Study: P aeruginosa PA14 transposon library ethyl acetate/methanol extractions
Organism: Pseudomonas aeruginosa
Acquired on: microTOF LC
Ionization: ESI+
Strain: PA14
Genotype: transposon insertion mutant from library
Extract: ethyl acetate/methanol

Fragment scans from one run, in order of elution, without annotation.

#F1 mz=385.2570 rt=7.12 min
102.013   32
118.975   10
160.995   67
161.997   3
162.990   4
231.099   4
273.122   100
274.124   12
275.118   8

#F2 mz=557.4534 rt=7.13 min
139.081   51
163.155   44
172.075   36
176.002   36
194.083   36
211.085   64
261.157   45
270.237   58
285.300   47
288.192   100
292.144   44
314.204   36
385.244   64
387.190   35
388.360   55
443.230   36
533.950   49
545.322   35
553.719   38
554.464   75
555.362   42

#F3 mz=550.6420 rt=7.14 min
85.099   24
166.100   16
208.008   21
208.082   29
275.153   22
286.194   15
289.254   23
298.345   100
299.341   44
328.220   16
342.259   26
387.180   19
391.204   30
460.409   17
469.356   18
509.317   30
509.925   17
533.419   19
548.417   17
548.581   19

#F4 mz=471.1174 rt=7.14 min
116.052   4
172.115   13
311.302   3
368.354   2
409.323   2
412.360   2
445.313   3
468.469   5
469.384   100

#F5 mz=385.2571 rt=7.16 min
102.012   27
118.972   6
126.038   4
160.995   65
162.007   2
162.990   5
231.105   3
273.121   100
274.122   12
275.118   5

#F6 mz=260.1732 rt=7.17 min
115.053   6
130.068   8
133.095   6
144.040   5
145.036   7
146.059   18
147.072   16
148.076   6
158.062   5
160.068   5
161.045   5
162.050   7
174.054   6
175.061   100
176.066   18
186.067   9
188.067   38
189.160   10
200.095   7
202.085   9
216.101   7
219.101   8
258.150   14

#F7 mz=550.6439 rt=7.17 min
175.140   15
212.110   17
244.218   15
270.185   27
298.346   100
299.351   22
307.104   16
336.190   25
362.308   19
365.104   29
382.117   20
391.204   26
432.295   15
499.358   20
509.392   18
513.471   17
548.631   16

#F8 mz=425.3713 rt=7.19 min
120.980   7
151.141   5
175.150   4
191.050   8
195.089   5
219.206   4
239.107   4
242.063   5
246.186   7
258.077   5
263.109   4
266.240   4
281.160   4
299.800   7
351.221   5
352.226   4
354.706   5
386.718   6
391.004   5
391.279   5
393.301   5
407.290   13
408.302   4
409.292   7
422.244   5
422.768   4
423.325   100

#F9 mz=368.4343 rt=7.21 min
158.099   48
199.962   100
284.300   48
349.301   46
351.304   59
353.998   34
366.373   87

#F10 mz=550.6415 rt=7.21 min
298.357   100
451.401   40
470.463   29
491.415   26
509.395   49
547.344   30
547.596   23

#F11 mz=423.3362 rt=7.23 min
84.086   18
109.109   17
187.150   21
295.171   15
353.267   26
359.246   15
365.244   55
366.251   30
373.422   22
375.235   22
391.263   37
392.265   42
393.277   42
394.300   18
407.287   100
408.287   23
419.328   17
421.357   26

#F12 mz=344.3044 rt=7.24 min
160.077   6
174.088   7
175.065   7
202.122   6
230.154   13
231.150   12
240.246   8
244.172   13
245.177   21
246.176   5
259.190   6
261.210   5
261.890   8
262.210   7
287.228   8
288.237   7
289.081   9
298.223   5
314.249   28
315.246   9
328.262   100
329.269   60
330.286   14
340.376   5
341.384   11
342.249   5

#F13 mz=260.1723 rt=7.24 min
118.060   18
146.060   40
147.070   53
161.054   19
162.051   18
174.063   16
175.063   100
176.065   31
186.060   38
188.072   64
202.149   11
258.146   20

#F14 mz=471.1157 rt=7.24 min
116.054   18
117.061   13
166.092   8
172.116   100
173.114   10
185.896   9
220.179   12
329.320   7
368.345   20
369.368   13
370.447   9
399.252   8
431.343   7
454.372   9
468.453   10
469.376   29

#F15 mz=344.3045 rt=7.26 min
142.081   6
148.116   10
150.132   8
161.135   5
172.118   9
188.119   7
202.123   17
205.078   9
216.140   6
230.144   7
231.164   12
236.865   5
239.935   9
244.176   11
245.174   10
246.179   9
251.101   6
262.220   7
286.184   8
288.226   7
301.244   8
312.243   6
314.250   27
315.257   10
328.267   100
329.270   76
330.265   7
342.281   14

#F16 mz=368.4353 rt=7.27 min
95.084   69
233.268   50
284.291   100
285.215   48

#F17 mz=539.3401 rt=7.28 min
189.161   5
212.148   5
219.206   5
268.251   5
335.292   4
337.139   5
364.168   4
385.140   5
441.214   17
442.213   8
497.275   100
498.096   3
498.288   50
536.381   5
537.386   9
537.612   5
539.336   9

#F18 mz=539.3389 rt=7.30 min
153.833   3
199.179   2
243.135   4
286.174   4
372.204   3
441.214   15
442.220   8
459.222   3
497.107   2
497.280   100
498.287   33
515.291   2
523.445   3
537.393   6
537.671   4

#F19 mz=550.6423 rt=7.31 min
143.010   57
149.025   55
215.157   55
233.230   60
286.185   51
289.092   62
298.345   100
373.336   51
494.430   51

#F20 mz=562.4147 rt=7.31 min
136.113   11
231.219   12
234.077   12
251.040   10
307.109   12
321.204   11
363.171   100
419.240   17
420.239   18
475.302   8
476.316   10
514.414   8
559.334   6
559.504   6

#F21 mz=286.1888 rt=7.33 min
117.051   12
133.051   11
146.056   6
159.066   7
175.061   100
176.068   8
177.060   11
184.075   9
186.054   71
187.063   9
188.069   18
197.087   6
198.085   12
200.078   8
202.091   9
214.091   14
243.243   14
270.111   6
284.191   7

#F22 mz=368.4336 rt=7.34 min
144.101   20
267.301   23
284.295   100
285.293   18
366.176   14
366.298   19

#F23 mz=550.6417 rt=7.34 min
136.045   65
243.124   33
283.279   35
286.172   37
298.347   80
299.346   40
376.864   90
497.255   100
498.285   33
511.379   33
548.133   22
548.598   35

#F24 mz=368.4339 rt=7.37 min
278.163   100
284.305   96

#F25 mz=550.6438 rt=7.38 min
186.138   15
235.071   13
296.331   23
298.345   11
307.113   15
309.129   16
369.197   13
386.164   22
419.221   43
419.338   13
441.225   57
473.340   13
497.275   100
498.289   22
533.375   23
548.615   16

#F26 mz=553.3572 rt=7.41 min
221.191   10
239.234   12
281.053   10
286.173   8
298.344   16
497.263   16
537.463   10
550.631   100
551.406   5
551.626   52

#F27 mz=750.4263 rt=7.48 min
227.964   5
353.087   5
449.278   7
465.141   6
486.384   7
497.254   6
504.186   5
521.230   4
631.783   8
653.327   8
654.393   5
693.351   19
694.344   7
695.357   7
707.999   8
708.857   3
709.383   100
710.386   40
711.390   38
712.394   7

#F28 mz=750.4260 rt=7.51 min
101.061   3
271.098   4
332.194   5
333.055   3
348.241   4
385.235   4
415.019   3
487.186   3
489.168   4
491.161   4
541.342   3
615.496   3
653.334   3
654.314   3
693.344   6
694.340   5
695.360   4
696.328   5
709.384   100
710.385   49
710.899   3
711.382   33
712.381   22
713.459   3
727.395   4

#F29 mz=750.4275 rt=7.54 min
189.170   5
190.179   3
245.107   4
266.074   3
331.134   3
332.148   3
333.067   3
401.190   4
447.159   6
477.165   3
488.199   3
503.213   3
507.196   3
521.216   3
571.486   3
580.274   2
639.256   5
653.318   2
655.300   5
693.354   9
694.347   3
695.336   4
709.384   100
710.388   37
711.383   39
712.387   11

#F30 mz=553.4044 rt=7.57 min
263.199   6
298.350   4
312.181   2
313.182   100
314.185   21
315.179   4
550.624   16
551.631   10

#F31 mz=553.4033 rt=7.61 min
232.135   2
263.194   9
296.321   3
298.352   8
312.174   3
313.180   100
314.179   11
315.182   3
318.785   2
323.789   3
480.454   2
505.286   4
505.429   3
527.401   3
550.625   26
551.357   3
551.635   9

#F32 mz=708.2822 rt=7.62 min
192.108   4
223.058   7
225.066   5
237.099   5
265.138   5
301.013   6
314.973   6
317.050   5
319.036   7
333.058   5
335.057   5
356.062   5
359.064   5
362.308   5
385.088   6
401.086   5
405.002   5
433.113   15
445.017   4
479.071   7
519.439   5
651.206   16
652.219   5
667.234   100
668.246   34
669.237   66
670.227   25
679.062   6

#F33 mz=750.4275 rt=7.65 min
209.149   4
247.767   3
288.191   5
321.246   3
334.065   5
335.092   3
351.100   4
371.223   5
386.151   6
387.216   4
404.193   4
441.269   5
472.148   3
489.182   4
521.212   6
580.246   4
653.302   4
667.245   4
680.207   4
692.380   4
693.342   15
694.354   7
695.355   3
696.339   6
709.377   100
710.376   25
711.385   44
712.365   17

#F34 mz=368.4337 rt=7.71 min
368.427   100

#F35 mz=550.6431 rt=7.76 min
296.366   58
298.350   100
376.199   51
483.409   36
505.451   45
506.336   36
548.844   65

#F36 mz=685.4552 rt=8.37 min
439.255   55
498.283   83
523.605   73
524.349   62
552.349   50
553.331   50
557.402   100
608.373   75
610.387   70
615.516   58

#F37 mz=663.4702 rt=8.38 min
147.117   6
161.135   6
251.044   7
307.108   5
326.964   4
327.078   8
364.192   5
383.139   53
384.147   13
439.082   7
439.206   100
440.201   21
441.214   4
446.081   7
458.976   6
495.268   87
496.270   48
497.276   11
500.714   8
551.331   92
552.334   38
553.336   11
557.357   4
607.390   39
608.394   24
609.393   8
661.420   4
661.622   8

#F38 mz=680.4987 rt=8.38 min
327.079   13
329.077   6
383.147   25
383.266   5
384.135   5
439.206   68
440.211   14
441.235   9
484.951   5
495.268   78
496.268   27
497.268   5
529.338   7
551.333   100
552.340   27
553.331   10
573.330   4
607.390   69
608.393   16
609.386   6
663.465   34
665.464   9
677.420   8

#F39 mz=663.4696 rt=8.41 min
251.049   6
327.080   4
328.112   3
329.081   2
363.183   3
364.192   2
383.144   28
384.141   8
439.203   52
440.210   13
441.197   3
469.730   2
495.268   100
496.266   17
497.277   6
499.203   3
551.328   83
552.332   26
553.322   5
607.396   35
608.392   13
609.404   3

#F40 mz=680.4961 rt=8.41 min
372.191   10
383.150   20
384.136   9
439.198   73
440.203   9
495.260   98
496.271   24
497.277   4
551.329   100
552.334   25
553.340   10
607.392   73
607.791   5
608.393   29
609.410   10
663.460   31
664.444   17
665.444   11

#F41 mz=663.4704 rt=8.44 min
327.081   7
363.178   3
383.139   29
384.127   3
439.204   54
440.207   17
453.149   2
495.266   100
496.268   36
497.268   7
551.329   78
552.334   20
553.318   5
607.390   22
608.397   12
609.408   3
655.226   2

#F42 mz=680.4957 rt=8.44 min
307.113   4
363.171   4
383.145   17
384.152   4
437.013   4
439.206   44
440.220   13
494.952   2
495.263   100
496.269   27
497.175   2
551.324   80
552.323   19
553.322   9
592.488   4
607.392   66
608.393   33
609.080   3
609.380   6
610.429   5
663.455   27
664.464   13
665.465   4

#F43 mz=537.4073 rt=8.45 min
99.021   67
472.414   100
516.279   41

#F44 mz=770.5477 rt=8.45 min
102.127   10
108.082   100
109.082   20
194.999   11
607.335   11
608.403   10
663.459   9
685.431   20
686.443   11
726.380   6
727.387   5
729.360   11

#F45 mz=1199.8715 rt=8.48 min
537.396   100
538.398   35
539.396   7
685.436   19
686.438   7

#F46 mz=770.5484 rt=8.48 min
104.101   10
108.082   100
109.082   8
195.008   8
249.124   10
347.159   7
537.388   14
607.381   7
663.442   8
685.463   5
701.419   7
727.353   10
729.346   10

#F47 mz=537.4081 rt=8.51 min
71.084   58
123.113   78
262.943   100
371.208   93
386.391   76
534.556   60

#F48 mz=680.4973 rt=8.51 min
133.103   2
251.048   4
307.103   4
308.111   3
327.076   3
363.169   2
383.136   20
384.141   6
439.201   60
440.208   22
495.264   100
496.271   25
497.280   5
537.384   2
551.327   94
552.330   26
553.335   4
607.392   76
608.392   19
609.402   4
663.452   16
664.453   10
665.461   3

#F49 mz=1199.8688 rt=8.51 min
537.396   100
538.400   30
539.396   8
685.436   15
686.439   6

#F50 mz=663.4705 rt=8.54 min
147.118   3
251.054   3
307.108   3
308.111   5
327.076   12
328.080   2
363.167   2
383.141   36
384.140   6
385.125   2
439.205   66
440.206   16
495.266   100
496.271   35
497.273   5
551.328   79
552.334   21
553.336   4
607.389   31
608.392   15

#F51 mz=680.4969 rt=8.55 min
122.069   3
148.123   4
251.041   4
327.070   6
346.993   6
364.180   5
383.133   23
419.236   4
439.204   55
440.205   22
495.264   100
496.271   24
496.533   4
497.283   7
549.634   3
551.327   89
552.328   14
553.330   7
569.323   3
607.393   72
608.396   19
608.561   4
609.393   5
610.395   4
644.535   4
663.445   29
664.445   9
668.212   4
